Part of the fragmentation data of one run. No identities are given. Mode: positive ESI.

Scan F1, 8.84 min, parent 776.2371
strong (>30%): 223.047 281.036 299.050 355.063 359.016 371.095 372.096 445.113 446.116 503.103
medium (5-30%): 207.014 224.047 266.986 284.996 297.072 300.056 341.011 356.062 373.095 429.086 447.130 776.229

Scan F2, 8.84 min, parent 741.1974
strong (>30%): 281.035 299.050 359.021 429.083 503.101 504.110
medium (5-30%): 147.042 149.022 207.013 221.063 225.026 239.081 266.987 267.988 285.002 300.052 326.962 341.010 342.015 355.058 415.027 505.100

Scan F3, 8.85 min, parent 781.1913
strong (>30%): 781.192
weak (<5%): 207.017 223.045 224.051 225.027 266.984 281.040 282.037 297.072 299.047 355.059 356.064 357.063 360.014 371.092 372.095 373.089 374.083 431.084 446.112 447.112 665.570

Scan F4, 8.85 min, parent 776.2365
strong (>30%): 266.984 281.036 341.008 355.060 371.093 372.094
medium (5-30%): 207.015 223.046 225.026 267.982 268.982 284.995 297.071 299.050 356.061 357.061 359.015 373.092 429.083 445.117 446.118 519.144

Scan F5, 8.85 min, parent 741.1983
strong (>30%): 147.043 281.040 299.052 300.052 341.009 359.019 429.083 503.103
medium (5-30%): 149.023 207.016 221.069 225.029 239.078 266.985 282.039 283.039 301.049 326.955 355.060 361.013 415.030 505.105

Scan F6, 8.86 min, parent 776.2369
strong (>30%): 281.038 297.069 355.058 371.094 372.092 445.115 503.105
medium (5-30%): 207.015 223.047 266.985 282.039 284.996 299.056 300.051 356.058 359.017 373.095 429.082 430.084 446.116 447.120 776.241

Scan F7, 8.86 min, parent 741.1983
strong (>30%): 147.042 225.026 281.037 282.040 283.029 299.052 300.048 359.012 429.082 503.107 504.109
medium (5-30%): 149.022 207.010 221.070 239.086 301.048 326.958 341.004 355.062 356.061 416.027 505.112

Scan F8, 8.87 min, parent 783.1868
strong (>30%): 781.190 783.190
weak (<5%): 666.571

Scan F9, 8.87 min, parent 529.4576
strong (>30%): 529.456
medium (5-30%): 111.053 137.038 139.131 141.023 190.883 201.006 265.161 268.940 300.112 326.138 346.234 347.169 381.208 475.874 509.418 512.392 526.423 527.234 527.441
weak (<5%): 227.036 441.190

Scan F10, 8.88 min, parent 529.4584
strong (>30%): 529.453
medium (5-30%): 95.057 147.044 155.038 170.087 182.044 191.002 196.062 222.916 225.096 237.095 271.103 273.172 283.098 312.142 361.312 526.308 527.243 527.273 527.311 527.394 527.446

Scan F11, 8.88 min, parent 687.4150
strong (>30%): 136.983 152.979 407.294 409.288 643.588 685.438 685.623 687.415
medium (5-30%): 120.987 123.015 138.979 139.056 195.040 265.133 272.081 389.280 392.307 422.843 487.353 628.480 684.628 685.573

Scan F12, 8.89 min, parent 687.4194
strong (>30%): 687.422
medium (5-30%): 119.974 120.991 123.059 136.984 138.980 170.992 237.098 357.153 373.283 389.286 407.295 408.298 409.301 429.082 643.590 644.589 645.595 646.588 684.618 685.440 685.628

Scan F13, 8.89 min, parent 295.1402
strong (>30%): 293.165 295.139
medium (5-30%): 85.071 90.949 123.015 135.054 137.073 138.076 147.096 158.937 177.068 179.048 179.079 181.063 203.165 223.086 226.940 235.119 237.091 247.124 254.995 293.133

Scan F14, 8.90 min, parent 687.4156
strong (>30%): 687.416
medium (5-30%): 407.292 408.295 685.441 685.567 685.629
weak (<5%): 120.986 123.022 136.984 137.985 138.981 152.985 153.977 154.976 170.992 205.064 354.966 391.276 409.297 644.584 684.616 685.353

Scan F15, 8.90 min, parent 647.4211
strong (>30%): 120.987 136.984 644.586 645.536 645.593 647.417
medium (5-30%): 89.030 122.986 153.978 178.980 209.092 245.047 253.088 270.125 367.095 371.207 374.298 391.294 479.217 630.616 644.512 645.403

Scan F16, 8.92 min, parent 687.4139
strong (>30%): 152.980 685.444 685.624 687.416
medium (5-30%): 118.973 120.986 136.983 137.982 170.991 247.226 267.100 273.006 389.282 391.295 407.294 408.297 409.282 443.371 640.531 643.590 644.571 684.618

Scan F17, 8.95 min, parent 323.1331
strong (>30%): 80.917 109.035 111.095 121.002 137.071 138.884 151.046 152.025 164.062 179.044 182.037 199.089 235.116 237.091 263.114 265.126 285.059 321.037 321.114 321.156 321.188 321.221

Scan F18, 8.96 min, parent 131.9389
strong (>30%): 121.940 131.937
medium (5-30%): 98.967
weak (<5%): 87.010 104.931 120.940 122.943

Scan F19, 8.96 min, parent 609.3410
strong (>30%): 609.338
medium (5-30%): 607.328
weak (<5%): 123.018 131.045 144.998 167.050 227.076 249.097 269.116 303.115 307.164 309.123 309.162 339.179 363.175 396.982 407.193 558.494 606.301 606.593 607.266 607.413

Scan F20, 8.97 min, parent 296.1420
strong (>30%): 123.016 158.947 180.082 181.064 195.083 223.078 234.125 237.093 237.172 238.101 277.072
medium (5-30%): 83.019 95.057 97.033 100.085 107.039 109.002 170.131 182.877 195.947 205.066 276.121

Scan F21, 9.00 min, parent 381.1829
strong (>30%): 379.162 381.179
medium (5-30%): 114.983 123.017 125.000 127.011 137.033 163.049 177.068 181.063 193.063 209.067 210.066 251.149 292.113 293.126 293.153 321.152 339.163 340.350 379.200 379.234

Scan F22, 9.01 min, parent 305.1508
strong (>30%): 305.147
medium (5-30%): 80.915 115.047 115.952 140.876 157.091 164.990 185.871 219.059 219.115 221.060 247.082 247.147 249.070 253.000 257.177 259.080 261.054 285.088 303.123 303.174 303.281

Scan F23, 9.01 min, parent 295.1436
strong (>30%): 295.140
medium (5-30%): 90.947 101.031 123.020 123.054 158.945 177.069 179.046 179.088 195.081 221.101 235.077 236.123 237.095 238.105 279.113 293.207
weak (<5%): 154.033 175.129 207.165 235.185 293.172

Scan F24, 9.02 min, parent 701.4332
strong (>30%): 701.430
medium (5-30%): 83.029 109.036 159.076 190.039 191.046 235.042 256.986 267.989 270.996 311.138 312.286 355.059 372.093 398.179 399.197 429.084 477.152 640.523 698.118 698.502 699.354

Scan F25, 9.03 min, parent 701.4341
strong (>30%): 701.431
medium (5-30%): 223.045 371.085 699.570
weak (<5%): 178.984 193.101 197.060 299.049 329.141 329.162 339.115 355.063 359.169 369.165 397.178 643.590 657.569 667.086 681.678 698.549 699.312 699.508

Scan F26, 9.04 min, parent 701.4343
strong (>30%): 701.434
weak (<5%): 114.065 130.981 208.084 223.794 226.020 227.021 255.105 269.112 284.990 347.296 350.164 361.234 371.084 422.296 535.391 650.347 699.325 699.403 699.500 699.565 699.608

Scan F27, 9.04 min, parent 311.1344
strong (>30%): 311.137
medium (5-30%): 82.979 98.029 121.035 123.014 137.038 163.129 181.064 183.048 195.084 195.192 197.058 197.105 205.065 209.101 238.878 251.082 268.281 275.259 293.272 309.115 309.158

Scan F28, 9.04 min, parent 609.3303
strong (>30%): 112.057 126.973 138.032 157.081 181.065 195.044 195.081 221.119 223.067 227.069 305.129 311.131 321.149 366.150 371.105 383.203 387.806 606.463 607.272 607.320 607.396
medium (5-30%): 90.946

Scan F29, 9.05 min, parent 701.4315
strong (>30%): 701.433
medium (5-30%): 281.038 699.475 699.546
weak (<5%): 138.039 166.041 179.082 213.012 223.047 237.094 313.175 321.185 327.131 355.062 421.177 427.202 643.576 643.619 647.596 683.566 684.659 699.316

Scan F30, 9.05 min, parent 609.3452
strong (>30%): 609.337
medium (5-30%): 140.057 607.318
weak (<5%): 123.017 137.036 164.057 165.065 177.105 178.112 218.908 223.082 249.095 265.133 277.127 284.256 293.158 321.165 323.135 335.219 356.081 547.396 607.360

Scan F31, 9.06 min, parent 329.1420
strong (>30%): 123.019 124.994 137.033 197.060 327.132
medium (5-30%): 80.998 83.053 125.991 138.040 139.048 140.015 155.084 175.933 195.077 223.076 224.221 248.782 270.086 283.869 327.165 327.204 327.332

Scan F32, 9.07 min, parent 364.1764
strong (>30%): 81.039 85.069 119.057 122.941 193.063 196.848 209.064 225.038 237.094 242.113 263.150 291.138 291.173 293.120 305.173 309.171 325.154 329.207 349.341 362.178 362.229 362.262

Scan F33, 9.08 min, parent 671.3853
strong (>30%): 671.380
medium (5-30%): 118.974 124.059 339.218 507.409 669.344 669.399 669.521
weak (<5%): 120.987 122.989 153.981 164.966 254.106 309.165 340.221 415.219 441.199 508.426 644.590 645.583 668.516 669.291

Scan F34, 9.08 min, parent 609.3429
strong (>30%): 609.340
medium (5-30%): 181.066 209.064 371.162 607.320 607.442
weak (<5%): 80.915 123.017 191.082 241.052 255.097 261.131 285.028 295.136 309.153 322.094 325.161 375.254 421.218 458.101 528.804 607.388

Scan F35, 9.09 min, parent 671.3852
strong (>30%): 669.523 671.384
medium (5-30%): 507.406 508.412 645.594 669.343
weak (<5%): 120.987 122.984 171.018 195.080 207.008 223.082 256.102 339.217 341.222 391.296 415.223 459.344 553.258 646.592 666.098 669.408

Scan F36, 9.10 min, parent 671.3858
strong (>30%): 669.525 671.383
medium (5-30%): 122.984 178.978 221.093 329.142 339.226 507.413 508.411 645.594 669.315
weak (<5%): 80.916 136.982 179.079 255.104 291.107 303.021 402.182 435.201 509.413 622.272 668.502

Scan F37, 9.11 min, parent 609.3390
strong (>30%): 609.339
weak (<5%): 109.075 163.052 193.069 195.080 195.867 237.095 268.851 283.253 284.988 298.119 308.141 318.188 333.187 340.176 342.151 383.113 439.192 589.220 606.407 607.320 607.377

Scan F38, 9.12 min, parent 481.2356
strong (>30%): 123.014 138.037 164.054 181.063 251.112 253.128 265.093 279.110 279.144 281.046 293.176 295.146 309.159 311.135 351.180 422.258 478.315 478.352 479.180 479.255 479.324
medium (5-30%): 196.961

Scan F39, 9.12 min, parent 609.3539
strong (>30%): 80.917 123.016 138.071 141.030 179.117 191.051 199.115 221.097 235.113 291.075 293.123 307.141 321.159 327.091 347.138 355.166 381.187 590.559 607.299 607.343 607.411 607.456

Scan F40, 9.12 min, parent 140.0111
strong (>30%): 80.916 93.046 96.047 112.082 116.948 126.946 138.069

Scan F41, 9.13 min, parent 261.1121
strong (>30%): 99.087 116.030 151.051 181.038 187.116 197.135 220.861 224.121 225.114 243.145 245.064

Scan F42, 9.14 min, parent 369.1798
strong (>30%): 367.165 367.192 369.179
medium (5-30%): 121.036 123.053 127.048 137.032 138.038 165.031 181.069 197.098 221.098 223.077 237.094 242.840 255.110 266.984 295.151 311.127 323.114 337.153 367.242

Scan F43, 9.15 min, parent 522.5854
strong (>30%): 95.058 100.048 123.052 149.110 184.960 187.093 195.081 251.153 270.297 271.095 285.106 295.103 295.149 295.179 298.326 319.174 323.184 337.196 405.171 481.261 503.251 519.406

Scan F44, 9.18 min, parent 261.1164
strong (>30%): 261.117
medium (5-30%): 91.954 171.090
weak (<5%): 124.993 148.090 203.093 245.140 259.104 259.201

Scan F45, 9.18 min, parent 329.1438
strong (>30%): 82.913 181.062 197.053 200.947 255.105 256.116 327.336
medium (5-30%): 79.988 113.032 124.993 137.031 161.028 165.044 167.974 191.005 195.083 250.958 259.160 263.109 269.188 295.220 327.160

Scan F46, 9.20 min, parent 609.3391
strong (>30%): 609.340
medium (5-30%): 209.059 607.279
weak (<5%): 125.027 190.061 197.065 226.100 239.072 249.096 251.068 277.124 289.083 289.139 293.125 345.801 443.285 467.105 589.899 593.318 606.515 607.312 607.365

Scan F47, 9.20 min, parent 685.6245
strong (>30%): 136.983 152.983 407.291 408.299 409.298 685.620
medium (5-30%): 120.986 124.021 137.984 153.977 154.999 165.034 170.996 181.100 209.094 367.208 381.192 389.287 392.302 396.060 682.501 683.340

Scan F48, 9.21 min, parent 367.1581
strong (>30%): 123.016 237.090 365.187 367.163
medium (5-30%): 121.035 137.034 179.081 183.030 193.063 206.877 207.116 209.058 211.081 223.076 251.108 253.094 267.107 305.164 307.140 308.151 333.871 365.126

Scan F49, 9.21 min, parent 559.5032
strong (>30%): 557.252 557.490 559.509
medium (5-30%): 124.063 195.051 196.077 200.890 203.046 209.056 211.079 253.087 270.124 279.144 327.144 328.921 343.752 389.290 411.235 491.343 556.552 557.177 557.327

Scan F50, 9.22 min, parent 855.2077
strong (>30%): 855.209
medium (5-30%): 137.033 224.050 247.144 266.983 339.162 350.259 373.083 383.189 387.193 414.158 429.085 495.294 685.387 686.429 851.433 851.601 851.778 852.449 852.654 853.475 853.647

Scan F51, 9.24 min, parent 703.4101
strong (>30%): 671.384 672.391 703.416
medium (5-30%): 126.112 206.883 225.102 237.099 331.167 383.143 430.078 445.875 551.325 552.320 631.317 632.340 645.361 647.355 685.401 700.620 701.357 701.529 701.580

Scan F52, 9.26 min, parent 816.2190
strong (>30%): 221.069 281.037 299.048 355.061 356.061 357.057 359.024
medium (5-30%): 147.044 149.022 167.035 181.064 207.017 225.028 239.074 266.989 283.037 284.999 300.051 339.027 429.072 503.100 813.625

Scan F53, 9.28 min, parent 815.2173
strong (>30%): 221.068 355.060
medium (5-30%): 181.064 194.978 205.068 226.068 238.988 239.078 266.980 281.042 299.052 341.001 356.067 357.056 437.155 519.122 724.703 811.527 811.752 813.422 813.500 813.672

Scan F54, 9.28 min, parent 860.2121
strong (>30%): 856.213 857.208 858.208
medium (5-30%): 123.016 279.145 311.133 460.412 856.719 858.117 860.212
weak (<5%): 179.080 210.064 270.991 307.132 399.171 421.285 435.237 667.582 798.746 847.824 857.717 858.394

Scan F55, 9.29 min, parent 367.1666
strong (>30%): 123.018 365.187 367.164
medium (5-30%): 82.910 95.018 95.058 118.937 137.110 138.001 139.053 151.125 175.093 181.072 183.043 193.065 195.085 209.061 235.108 237.093 287.226 365.001 365.139

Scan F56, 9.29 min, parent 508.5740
strong (>30%): 508.579
weak (<5%): 101.033 121.077 123.015 164.054 167.038 203.012 223.080 254.268 256.286 261.055 267.111 283.246 284.320 298.335 310.198 313.887 323.129 351.142 351.349 449.257 506.344

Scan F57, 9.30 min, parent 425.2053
strong (>30%): 423.193 425.209
medium (5-30%): 123.015 165.032 169.026 179.049 181.066 193.072 195.077 197.061 235.113 237.095 251.075 251.111 293.124 295.140 300.164 349.156 363.176 365.188 423.132 423.227

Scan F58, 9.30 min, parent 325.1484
strong (>30%): 323.139 325.149
medium (5-30%): 137.034 147.092 165.068 175.093 181.028 186.086 193.069 197.060 206.067 211.104 223.088 223.133 243.872 261.058 261.881 265.092 269.130 310.209 323.093 323.183

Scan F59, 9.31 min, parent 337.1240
strong (>30%): 83.054 95.056 97.070 303.296 321.305
medium (5-30%): 81.040 86.065 97.034 109.073 111.089 121.073 123.087 128.083 135.093 139.087 149.109 218.109 251.223 279.106 322.308 335.175 335.202

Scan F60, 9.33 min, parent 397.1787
strong (>30%): 121.036 395.161 397.177
medium (5-30%): 83.031 123.016 124.019 125.990 151.054 164.063 193.063 209.061 213.050 222.066 223.081 261.068 295.150 337.154 341.194 359.187 377.228 379.305 395.198

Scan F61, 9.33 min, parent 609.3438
strong (>30%): 609.336
medium (5-30%): 181.061 209.072 607.274 607.323
weak (<5%): 109.078 124.059 163.123 173.059 184.865 193.072 217.068 221.090 281.123 283.097 289.206 293.085 323.138 391.197 523.239 606.461 607.464

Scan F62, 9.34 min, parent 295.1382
strong (>30%): 295.139
medium (5-30%): 97.000 123.017 177.066 179.095 180.059 181.065 195.082 235.115 237.094 293.163 293.198 293.239
weak (<5%): 82.914 91.950 111.086 144.992 178.108 179.050 181.010 223.112 270.970

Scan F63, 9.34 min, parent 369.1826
strong (>30%): 367.163 369.181
medium (5-30%): 113.033 123.014 123.094 125.000 135.017 135.061 137.035 153.032 163.047 165.069 171.128 176.051 197.063 207.046 209.063 232.138 237.094 303.195 307.170 367.128

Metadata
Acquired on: maXis
Run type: blank
Dataset: 20200205 FecalKit LCMS Evaluation
